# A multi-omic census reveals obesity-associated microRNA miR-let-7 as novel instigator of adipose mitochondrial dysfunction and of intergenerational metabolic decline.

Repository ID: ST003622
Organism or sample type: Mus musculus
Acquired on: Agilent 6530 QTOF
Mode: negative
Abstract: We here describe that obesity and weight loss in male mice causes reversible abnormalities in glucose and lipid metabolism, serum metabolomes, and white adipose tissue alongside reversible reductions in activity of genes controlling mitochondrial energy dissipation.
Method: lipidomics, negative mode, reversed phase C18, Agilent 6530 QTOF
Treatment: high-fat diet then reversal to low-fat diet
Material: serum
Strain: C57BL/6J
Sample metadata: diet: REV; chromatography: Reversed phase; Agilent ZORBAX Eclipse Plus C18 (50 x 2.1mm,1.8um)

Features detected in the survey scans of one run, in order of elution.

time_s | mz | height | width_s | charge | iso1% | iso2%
370 | 321.005 | 1.2e3 | 7 | - | - | -
370 | 195.993 | 1.1e3 | 11 | - | - | -
371 | 793.559 | 3.0e3 | 8 | - | - | -
371 | 171.135 | 1.7e3 | 20 | - | - | -
371 | 1005.616 | 1.5e3 | 12 | - | - | -
371 | 904.588 | 1.2e3 | 12 | 1 | 52 | -
371 | 219.007 | 1.1e3 | 18 | - | - | -
372 | 283.034 | 2.3e3 | 18 | - | - | -
372 | 900.602 | 2.2e3 | 10 | - | - | -
372 | 365.266 | 1.4e3 | 38 | - | - | -
372 | 976.625 | 3.1e3 | 9 | 1 | 66 | -
372 | 822.586 | 2.6e3 | 10 | 1 | 51 | 46
372 | 876.621 | 2.4e3 | 7 | 1 | 54 | -
372 | 277.188 | 2.1e3 | 6 | - | - | -
372 | 294.181 | 1.7e3 | 21 | - | - | -
372 | 850.610 | 1.7e3 | 4 | - | - | -
373 | 772.586 | 3.5e3 | 7 | 1 | 68 | -
373 | 1086.616 | 1.9e3 | 12 | 1 | 61 | -
373 | 234.978 | 1.8e3 | 18 | - | - | -
373 | 1634.228 | 1.3e3 | 7 | 1 | 92 | -
373 | 202.034 | 1.2e3 | 7 | - | - | -
373 | 254.222 | 1.2e3 | 35 | - | - | -
374 | 1004.612 | 3.0e3 | 10 | - | - | -
374 | 1092.631 | 2.8e3 | 12 | - | - | -
374 | 832.597 | 2.2e3 | 4 | 1 | 51 | -
374 | 906.628 | 2.2e3 | 11 | - | - | -
374 | 852.618 | 1.5e3 | 13 | - | - | -
374 | 804.630 | 1.4e3 | 11 | - | - | -
374 | 901.603 | 1.2e3 | 7 | - | - | -
374 | 253.033 | 1.8e3 | 34 | - | - | -
374 | 203.031 | 1.8e3 | 79 | - | - | -
374 | 284.269 | 1.3e3 | 74 | - | - | -
375 | 951.673 | 3.2e3 | 9 | - | - | -
375 | 1168.616 | 1.7e3 | 13 | 1 | 54 | -
375 | 157.084 | 1.2e3 | 17 | - | - | -
375 | 155.004 | 2.4e3 | 9 | - | - | -
375 | 830.627 | 2.1e3 | 13 | - | - | -
376 | 223.142 | 1.8e3 | 4 | - | - | -
376 | 341.111 | 1.8e3 | 8 | - | - | -
376 | 195.087 | 1.3e3 | 8 | - | - | -
376 | 1174.634 | 1.2e3 | 15 | - | - | -
376 | 667.513 | 1.1e3 | 17 | - | - | -
376 | 878.627 | 2.6e3 | 9 | 1 | 61 | -
376 | 1093.635 | 1.8e3 | 14 | 1 | 46 | -
376 | 1033.678 | 1.4e3 | 8 | - | - | -
377 | 197.050 | 2.4e3 | 63 | - | - | -
377 | 880.642 | 1.7e3 | 27 | 1 | 51 | -
377 | 757.626 | 1.6e3 | 7 | - | - | -
377 | 828.646 | 1.3e3 | 8 | - | - | -
377 | 864.646 | 1.2e3 | 7 | - | - | -
377 | 288.015 | 1.8e3 | 3 | - | - | -
377 | 876.635 | 1.6e3 | 11 | - | - | -
378 | 382.378 | 2.2e3 | 20 | - | - | -
378 | 101.005 | 2.0e3 | 36 | - | - | -
378 | 340.127 | 1.4e3 | 9 | - | - | -
379 | 352.214 | 2.2e3 | 33 | - | - | -
379 | 269.091 | 2.0e3 | 11 | - | - | -
379 | 836.622 | 1.9e3 | 7 | 1 | 58 | 41
379 | 300.010 | 1.6e3 | 5 | - | - | -
380 | 179.058 | 2.2e3 | 61 | - | - | -
380 | 800.623 | 1.8e3 | 9 | 1 | 60 | -
380 | 297.088 | 1.2e3 | 11 | - | - | -
380 | 401.141 | 1.2e3 | 15 | - | - | -
380 | 291.182 | 2.6e3 | 3 | - | - | -
380 | 786.642 | 1.5e3 | 9 | 1 | 47 | -
380 | 1191.766 | 1.2e3 | 5 | 1 | 78 | -
381 | 269.247 | 2.1e3 | 32 | - | - | -
381 | 489.384 | 1.2e3 | 8 | - | - | -
382 | 808.550 | 2.1e3 | 7 | 1 | 64 | -
382 | 939.668 | 1.7e3 | 16 | - | - | -
382 | 1085.722 | 3.0e3 | 7 | 1 | 84 | 44
382 | 121.032 | 2.0e3 | 120 | - | - | -
382 | 940.633 | 1.4e3 | 2 | - | - | -
382 | 247.171 | 1.3e3 | 7 | - | - | -
383 | 223.140 | 2.0e3 | 7 | - | - | -
383 | 824.627 | 1.5e3 | 3 | - | - | -
383 | 463.376 | 1.5e3 | 22 | - | - | -
383 | 291.200 | 2.8e3 | 67 | - | - | -
384 | 938.560 | 3.3e3 | 7 | 1 | 52 | -
384 | 826.637 | 2.7e3 | 9 | 1 | 61 | -
384 | 1020.554 | 2.5e3 | 7 | 1 | 63 | -
384 | 886.561 | 1.4e3 | 3 | - | - | -
384 | 1556.183 | 1.3e3 | 5 | 1 | 102 | -
384 | 900.672 | 2.8e3 | 15 | 1 | 64 | 41
384 | 481.426 | 2.1e3 | 16 | 1 | 47 | -
384 | 1102.559 | 1.1e3 | 9 | 1 | 69 | -
384 | 1021.657 | 1.1e3 | 5 | - | - | -
385 | 862.635 | 3.1e3 | 9 | 1 | 58 | 37
385 | 941.619 | 1.9e3 | 3 | - | - | -
385 | 915.577 | 1.9e3 | 6 | - | - | -
385 | 926.631 | 1.1e3 | 11 | - | - | -
385 | 810.563 | 2.6e3 | 8 | - | - | -
385 | 389.291 | 2.1e3 | 114 | - | - | -
385 | 1532.183 | 1.3e3 | 5 | 1 | 106 | 66
385 | 138.022 | 1.2e3 | 22 | - | - | -
386 | 914.557 | 2.9e3 | 6 | - | - | -
386 | 996.555 | 2.7e3 | 7 | 1 | 45 | -
386 | 884.640 | 1.6e3 | 14 | 1 | 59 | -
386 | 1078.554 | 1.2e3 | 5 | - | - | -
386 | 1558.195 | 1.2e3 | 6 | 1 | 72 | -
386 | 223.182 | 1.1e3 | 6 | - | - | -
386 | 217.122 | 2.1e3 | 4 | - | - | -
386 | 311.170 | 1.5e3 | 24 | - | - | -
387 | 941.601 | 2.1e3 | 2 | 1 | 43 | -
387 | 875.645 | 1.4e3 | 18 | - | - | -
387 | 531.442 | 1.3e3 | 5 | - | - | -
387 | 811.567 | 1.2e3 | 9 | - | - | -
387 | 358.999 | 1.2e3 | 10 | - | - | -
387 | 202.035 | 1.2e3 | 9 | - | - | -
388 | 545.457 | 2.5e3 | 8 | 1 | 39 | -
388 | 940.593 | 3.2e3 | 6 | - | - | -
388 | 305.217 | 2.9e3 | 76 | - | - | -
388 | 309.177 | 2.1e3 | 17 | - | - | -
388 | 892.593 | 1.4e3 | 7 | - | - | -
388 | 983.011 | 1.4e3 | 11 | - | - | -
388 | 233.030 | 1.4e3 | 4 | - | - | -
388 | 792.857 | 1.4e3 | 2 | - | - | -
388 | 678.529 | 1.3e3 | 7 | - | - | -
388 | 520.909 | 1.2e3 | 7 | - | - | -
389 | 277.185 | 3.4e3 | 46 | - | - | -
389 | 888.563 | 1.2e3 | 8 | - | - | -
389 | 363.251 | 1.2e3 | 9 | - | - | -
389 | 381.299 | 1.1e3 | 6 | - | - | -
389 | 1022.570 | 2.6e3 | 8 | 1 | 64 | 23
389 | 1036.644 | 2.2e3 | 13 | - | - | -
389 | 998.569 | 1.9e3 | 8 | 1 | 65 | -
390 | 600.511 | 1.7e3 | 6 | 1 | 51 | 42
390 | 288.019 | 1.5e3 | 2 | - | - | -
390 | 1104.575 | 1.4e3 | 7 | 1 | 66 | -
390 | 297.085 | 1.3e3 | 9 | - | - | -
390 | 564.535 | 1.2e3 | 5 | 1 | 51 | -
390 | 916.572 | 2.0e3 | 9 | 1 | 73 | -
390 | 341.110 | 1.8e3 | 6 | - | - | -
390 | 1118.660 | 1.4e3 | 8 | - | - | -
390 | 382.014 | 1.3e3 | 59 | - | - | -
390 | 423.145 | 1.3e3 | 6 | - | - | -
391 | 955.647 | 3.1e3 | 14 | 1 | 67 | -
391 | 269.244 | 1.6e3 | 7 | - | - | -
391 | 800.564 | 2.5e3 | 7 | 1 | 64 | -
391 | 755.589 | 1.4e3 | 5 | - | - | -
392 | 155.002 | 2.0e3 | 38 | - | - | -
392 | 225.012 | 1.4e3 | 3 | - | - | -
392 | 1037.646 | 1.3e3 | 13 | 1 | 49 | -
392 | 359.003 | 1.3e3 | 16 | - | - | -
392 | 217.163 | 1.2e3 | 3 | - | - | -
392 | 622.477 | 2.9e3 | 16 | - | - | -
392 | 878.648 | 1.9e3 | 7 | 1 | 65 | -
392 | 456.997 | 1.5e3 | 32 | - | - | -
392 | 225.015 | 1.5e3 | 7 | - | - | -
392 | 563.463 | 1.5e3 | 5 | - | - | -
392 | 1002.640 | 1.4e3 | 4 | - | - | -
392 | 794.575 | 1.2e3 | 8 | - | - | -
392 | 101.935 | 1.2e3 | 17 | - | - | -
393 | 276.994 | 2.3e3 | 33 | - | - | -
393 | 171.095 | 1.4e3 | 5 | - | - | -
393 | 746.549 | 1.3e3 | 13 | 1 | 65 | -
393 | 942.628 | 1.2e3 | 13 | 1 | 58 | -
393 | 138.022 | 1.1e3 | 16 | - | - | -
393 | 234.977 | 1.4e3 | 6 | - | - | -
393 | 423.138 | 1.3e3 | 15 | - | - | -
393 | 957.665 | 1.2e3 | 7 | - | - | -
394 | 860.631 | 3.5e3 | 7 | 1 | 53 | -
394 | 197.051 | 2.6e3 | 85 | - | - | -
394 | 978.643 | 2.5e3 | 8 | 1 | 73 | -
394 | 151.000 | 1.9e3 | 46 | - | - | -
394 | 667.595 | 1.4e3 | 12 | - | - | -
394 | 253.032 | 1.6e3 | 7 | - | - | -
394 | 195.086 | 1.5e3 | 33 | - | - | -
394 | 202.035 | 1.2e3 | 5 | - | - | -
395 | 899.655 | 2.1e3 | 20 | - | - | -
395 | 352.215 | 2.0e3 | 27 | - | - | -
395 | 253.034 | 1.7e3 | 10 | - | - | -
395 | 297.085 | 1.1e3 | 9 | - | - | -
396 | 581.431 | 2.4e3 | 6 | 1 | 42 | 37
396 | 802.575 | 1.7e3 | 8 | 1 | 60 | -
396 | 1085.669 | 1.6e3 | 7 | - | - | -
396 | 1173.686 | 1.5e3 | 7 | 1 | 65 | -
396 | 1060.644 | 1.2e3 | 7 | - | - | -
396 | 1091.683 | 2.3e3 | 8 | 1 | 58 | 52
396 | 181.072 | 2.1e3 | 27 | - | - | -
396 | 217.122 | 2.1e3 | 13 | - | - | -
396 | 1003.660 | 1.9e3 | 9 | 1 | 76 | -
396 | 353.206 | 1.4e3 | 4 | - | - | -
396 | 1167.669 | 1.4e3 | 7 | 1 | 70 | -
396 | 591.459 | 1.2e3 | 6 | - | - | -
397 | 269.094 | 2.0e3 | 3 | - | - | -
397 | 821.628 | 1.9e3 | 9 | 1 | 62 | 55
397 | 771.637 | 2.4e3 | 8 | 1 | 55 | -
397 | 101.006 | 1.7e3 | 12 | - | - | -
397 | 288.028 | 1.6e3 | 4 | - | - | -
398 | 358.998 | 1.3e3 | 5 | - | - | -
398 | 294.180 | 1.6e3 | 14 | - | - | -
398 | 321.003 | 1.4e3 | 34 | - | - | -
398 | 970.710 | 1.3e3 | 14 | 1 | 65 | -
398 | 363.252 | 1.2e3 | 17 | - | - | -
398 | 212.101 | 1.2e3 | 14 | - | - | -
399 | 309.180 | 1.7e3 | 4 | - | - | -
399 | 704.559 | 1.4e3 | 8 | - | - | -
399 | 1030.672 | 1.1e3 | 3 | 1 | 71 | -
399 | 915.658 | 2.0e3 | 7 | - | - | -
399 | 852.653 | 1.5e3 | 8 | - | - | -
399 | 628.537 | 1.3e3 | 7 | - | - | -
400 | 832.647 | 2.6e3 | 16 | - | - | -
400 | 466.311 | 1.3e3 | 49 | - | - | -
400 | 804.613 | 3.0e3 | 10 | 1 | 53 | -
400 | 942.682 | 2.4e3 | 9 | 1 | 73 | -
400 | 1111.681 | 1.7e3 | 9 | 1 | 75 | -
400 | 1200.709 | 1.5e3 | 9 | - | - | -
400 | 810.639 | 1.2e3 | 5 | - | - | -
400 | 202.037 | 1.1e3 | 4 | - | - | -
401 | 914.660 | 2.7e3 | 9 | - | - | -
401 | 1029.679 | 2.2e3 | 8 | 1 | 78 | 36
401 | 836.633 | 1.8e3 | 10 | 1 | 60 | 62
401 | 890.686 | 1.7e3 | 7 | 1 | 76 | -
401 | 930.651 | 1.6e3 | 9 | - | - | -
401 | 134.048 | 1.4e3 | 44 | - | - | -
401 | 797.654 | 3.5e3 | 9 | - | - | -
401 | 1117.698 | 3.2e3 | 9 | 1 | 65 | 29
401 | 859.665 | 2.0e3 | 17 | - | - | -
402 | 283.037 | 1.8e3 | 26 | - | - | -
402 | 1193.684 | 1.6e3 | 9 | 1 | 72 | 36
402 | 221.005 | 1.4e3 | 7 | - | - | -
402 | 885.676 | 1.2e3 | 7 | - | - | -
402 | 888.672 | 1.8e3 | 12 | - | - | -
402 | 862.663 | 1.4e3 | 2 | - | - | -
402 | 1275.684 | 1.3e3 | 9 | - | - | -
402 | 150.999 | 1.2e3 | 3 | - | - | -
403 | 1199.702 | 1.9e3 | 9 | - | - | -
403 | 868.649 | 1.9e3 | 2 | 1 | 80 | -
403 | 171.095 | 1.4e3 | 5 | - | - | -
403 | 626.566 | 2.2e3 | 10 | 1 | 56 | -
403 | 884.669 | 2.1e3 | 5 | - | - | -
403 | 916.681 | 1.3e3 | 3 | - | - | -
403 | 365.033 | 1.2e3 | 68 | - | - | -
403 | 1281.702 | 1.2e3 | 9 | - | - | -
404 | 403.004 | 1.3e3 | 34 | - | - | -
404 | 936.676 | 3.2e3 | 6 | 1 | 59 | -
404 | 340.126 | 1.8e3 | 28 | - | - | -
404 | 864.650 | 1.3e3 | 7 | - | - | -
404 | 305.163 | 1.3e3 | 7 | - | - | -
404 | 431.179 | 1.2e3 | 25 | - | - | -
405 | 940.669 | 2.9e3 | 6 | 1 | 65 | -
405 | 788.560 | 1.3e3 | 8 | - | - | -
405 | 968.700 | 2.4e3 | 6 | - | - | -
405 | 916.700 | 1.8e3 | 4 | 1 | 55 | -
405 | 700.591 | 1.6e3 | 6 | - | - | -
405 | 833.642 | 1.3e3 | 14 | - | - | -
405 | 889.674 | 1.3e3 | 14 | - | - | -
406 | 886.692 | 2.8e3 | 8 | 1 | 60 | -
406 | 862.654 | 2.9e3 | 6 | 1 | 61 | -
406 | 482.152 | 1.3e3 | 48 | - | - | -
406 | 764.557 | 1.3e3 | 11 | 1 | 54 | -
407 | 610.576 | 2.0e3 | 7 | 1 | 50 | -
407 | 969.699 | 1.5e3 | 6 | - | - | -
407 | 297.088 | 1.5e3 | 3 | - | - | -
407 | 724.570 | 1.4e3 | 9 | - | - | -
407 | 449.002 | 1.1e3 | 17 | - | - | -
408 | 233.031 | 1.5e3 | 14 | - | - | -
408 | 912.664 | 1.5e3 | 14 | 1 | 50 | -
408 | 234.977 | 1.2e3 | 54 | - | - | -
408 | 761.570 | 1.2e3 | 7 | - | - | -
408 | 983.011 | 1.2e3 | 16 | - | - | -
408 | 640.585 | 1.2e3 | 12 | - | - | -
408 | 400.148 | 3.1e3 | 62 | - | - | -
408 | 670.599 | 3.1e3 | 8 | 1 | 48 | -
408 | 421.158 | 2.3e3 | 27 | - | - | -
408 | 477.391 | 2.0e3 | 11 | - | - | -
408 | 760.565 | 1.6e3 | 6 | - | - | -
408 | 397.228 | 1.4e3 | 29 | - | - | -
409 | 666.603 | 2.2e3 | 13 | 1 | 52 | 26
409 | 269.090 | 2.0e3 | 25 | - | - | -
409 | 474.404 | 1.4e3 | 17 | - | - | -
409 | 703.000 | 1.3e3 | 5 | - | - | -
409 | 197.965 | 1.3e3 | 12 | - | - | -
409 | 499.172 | 2.1e3 | 69 | - | - | -
409 | 812.580 | 1.8e3 | 8 | - | - | -
409 | 174.004 | 1.5e3 | 18 | - | - | -
409 | 282.252 | 1.4e3 | 2 | - | - | -
410 | 415.307 | 1.7e3 | 46 | - | - | -
410 | 401.140 | 1.5e3 | 23 | - | - | -
410 | 219.011 | 1.2e3 | 4 | - | - | -
410 | 790.575 | 1.5e3 | 8 | 1 | 72 | 43
410 | 160.062 | 1.2e3 | 59 | - | - | -
410 | 403.007 | 1.2e3 | 10 | - | - | -
410 | 362.983 | 1.1e3 | 16 | - | - | -
411 | 956.666 | 1.8e3 | 11 | - | - | -
411 | 138.022 | 1.2e3 | 21 | - | - | -
411 | 113.073 | 2.6e3 | 80 | - | - | -
411 | 353.205 | 2.0e3 | 8 | - | - | -
411 | 652.552 | 1.8e3 | 8 | - | - | -
411 | 283.033 | 1.8e3 | 7 | - | - | -
411 | 151.000 | 1.5e3 | 11 | - | - | -
411 | 766.576 | 1.5e3 | 8 | 1 | 52 | -
412 | 341.112 | 2.4e3 | 40 | - | - | -
412 | 638.573 | 2.3e3 | 8 | 1 | 43 | -
412 | 358.999 | 1.7e3 | 20 | - | - | -
412 | 225.009 | 1.5e3 | 6 | - | - | -
412 | 337.233 | 1.4e3 | 10 | - | - | -
412 | 423.140 | 1.2e3 | 5 | - | - | -
412 | 785.008 | 1.1e3 | 13 | - | - | -
412 | 223.140 | 2.1e3 | 11 | - | - | -
412 | 430.157 | 1.3e3 | 35 | - | - | -
412 | 470.033 | 1.3e3 | 36 | - | - | -
413 | 695.538 | 2.7e3 | 10 | - | - | -
413 | 217.122 | 2.2e3 | 5 | - | - | -
413 | 623.573 | 1.7e3 | 8 | - | - | -
414 | 696.607 | 2.9e3 | 5 | 1 | 51 | -
414 | 421.159 | 2.5e3 | 57 | - | - | -
414 | 253.032 | 1.7e3 | 31 | - | - | -
414 | 750.577 | 1.1e3 | 11 | - | - | -
414 | 101.004 | 1.8e3 | 13 | - | - | -
415 | 288.015 | 1.4e3 | 4 | - | - | -
415 | 868.638 | 1.1e3 | 4 | - | - | -
415 | 581.395 | 1.4e3 | 18 | - | - | -
415 | 636.592 | 1.3e3 | 8 | - | - | -
416 | 375.179 | 1.5e3 | 11 | - | - | -
416 | 321.002 | 1.3e3 | 18 | - | - | -
416 | 340.128 | 1.2e3 | 8 | - | - | -
417 | 309.178 | 2.0e3 | 5 | - | - | -
417 | 311.169 | 1.5e3 | 8 | - | - | -
417 | 269.090 | 1.5e3 | 12 | - | - | -
418 | 664.588 | 2.3e3 | 7 | 1 | 47 | -
418 | 1023.696 | 1.2e3 | 9 | 1 | 67 | -
418 | 1076.842 | 1.1e3 | 10 | - | - | -
419 | 941.687 | 2.8e3 | 9 | - | - | -
419 | 862.601 | 1.4e3 | 4 | - | - | -
419 | 1566.303 | 1.4e3 | 6 | 1 | 95 | 68
419 | 305.165 | 1.2e3 | 4 | - | - | -
419 | 910.660 | 3.0e3 | 8 | 1 | 62 | -
419 | 841.634 | 2.5e3 | 8 | - | - | -
419 | 896.977 | 1.4e3 | 6 | - | - | -
420 | 900.654 | 3.2e3 | 5 | 1 | 49 | -
420 | 256.239 | 2.5e3 | 6 | - | - | -
420 | 217.122 | 2.1e3 | 4 | - | - | -
420 | 220.998 | 1.3e3 | 3 | - | - | -
420 | 946.658 | 2.2e3 | 9 | 1 | 62 | -
420 | 1006.678 | 2.1e3 | 8 | 1 | 68 | -
420 | 850.654 | 1.6e3 | 6 | - | - | -
420 | 1567.302 | 1.5e3 | 3 | 1 | 63 | -
420 | 415.307 | 1.3e3 | 12 | - | - | -
420 | 287.994 | 1.2e3 | 5 | - | - | -
420 | 181.072 | 1.2e3 | 6 | - | - | -
420 | 155.031 | 1.1e3 | 8 | - | - | -
421 | 940.651 | 1.9e3 | 8 | - | - | -
421 | 906.666 | 1.6e3 | 10 | 1 | 76 | -
421 | 873.021 | 1.3e3 | 12 | - | - | -
422 | 882.662 | 2.1e3 | 14 | - | - | -
422 | 288.017 | 1.4e3 | 3 | - | - | -
423 | 867.649 | 2.0e3 | 8 | - | - | -
423 | 1592.321 | 1.2e3 | 5 | 1 | 88 | 53
423 | 1032.691 | 1.5e3 | 7 | 1 | 56 | -
423 | 966.643 | 1.3e3 | 6 | 1 | 76 | -
423 | 883.665 | 1.2e3 | 15 | - | - | -
424 | 885.685 | 1.4e3 | 11 | - | - | -
424 | 884.579 | 2.5e3 | 7 | 1 | 52 | -
424 | 936.674 | 1.7e3 | 6 | 1 | 73 | -
424 | 972.668 | 1.4e3 | 8 | - | - | -
424 | 873.022 | 1.1e3 | 24 | - | - | -
425 | 812.665 | 2.7e3 | 7 | - | - | -
425 | 891.673 | 2.7e3 | 8 | 1 | 42 | -
425 | 884.672 | 1.7e3 | 9 | - | - | -
425 | 219.008 | 1.6e3 | 60 | - | - | -
425 | 908.669 | 1.1e3 | 8 | 1 | 60 | -
426 | 580.401 | 1.2e3 | 5 | - | - | -
426 | 721.546 | 1.6e3 | 6 | - | - | -
426 | 813.665 | 1.1e3 | 10 | - | - | -
427 | 221.000 | 1.5e3 | 6 | - | - | -
427 | 409.404 | 1.5e3 | 16 | - | - | -
427 | 838.595 | 1.4e3 | 7 | - | - | -
427 | 860.580 | 2.5e3 | 8 | 1 | 61 | -
427 | 655.600 | 1.9e3 | 6 | - | - | -
428 | 305.217 | 2.4e3 | 10 | - | - | -
428 | 794.616 | 1.6e3 | 12 | - | - | -
428 | 202.034 | 1.3e3 | 8 | - | - | -
428 | 225.022 | 1.2e3 | 3 | - | - | -
428 | 353.205 | 2.0e3 | 69 | - | - | -
428 | 155.003 | 1.8e3 | 12 | - | - | -
428 | 880.670 | 1.7e3 | 6 | 1 | 50 | -
428 | 716.596 | 1.5e3 | 12 | 1 | 73 | 62
428 | 155.030 | 1.2e3 | 4 | - | - | -
429 | 886.595 | 3.5e3 | 8 | 1 | 57 | -
429 | 684.612 | 1.6e3 | 9 | - | - | -
429 | 269.246 | 1.4e3 | 8 | - | - | -
429 | 340.129 | 1.2e3 | 6 | - | - | -
429 | 880.664 | 1.4e3 | 9 | 1 | 62 | -
429 | 321.004 | 1.3e3 | 3 | - | - | -
429 | 1050.599 | 1.3e3 | 9 | - | - | -
429 | 401.134 | 1.1e3 | 14 | - | - | -
430 | 681.621 | 2.9e3 | 8 | - | - | -
430 | 1026.600 | 1.3e3 | 5 | 1 | 68 | -
430 | 829.605 | 1.2e3 | 5 | - | - | -
431 | 629.547 | 2.8e3 | 7 | - | - | -
431 | 197.966 | 1.2e3 | 10 | - | - | -
431 | 944.603 | 1.7e3 | 8 | 1 | 53 | 29
431 | 1197.755 | 1.3e3 | 9 | 1 | 99 | 42
431 | 225.013 | 1.3e3 | 6 | - | - | -
431 | 690.591 | 1.2e3 | 10 | 1 | 55 | -
431 | 706.563 | 3.1e3 | 8 | 1 | 52 | -
431 | 592.568 | 2.7e3 | 8 | 1 | 41 | -
431 | 593.567 | 1.3e3 | 4 | - | - | -
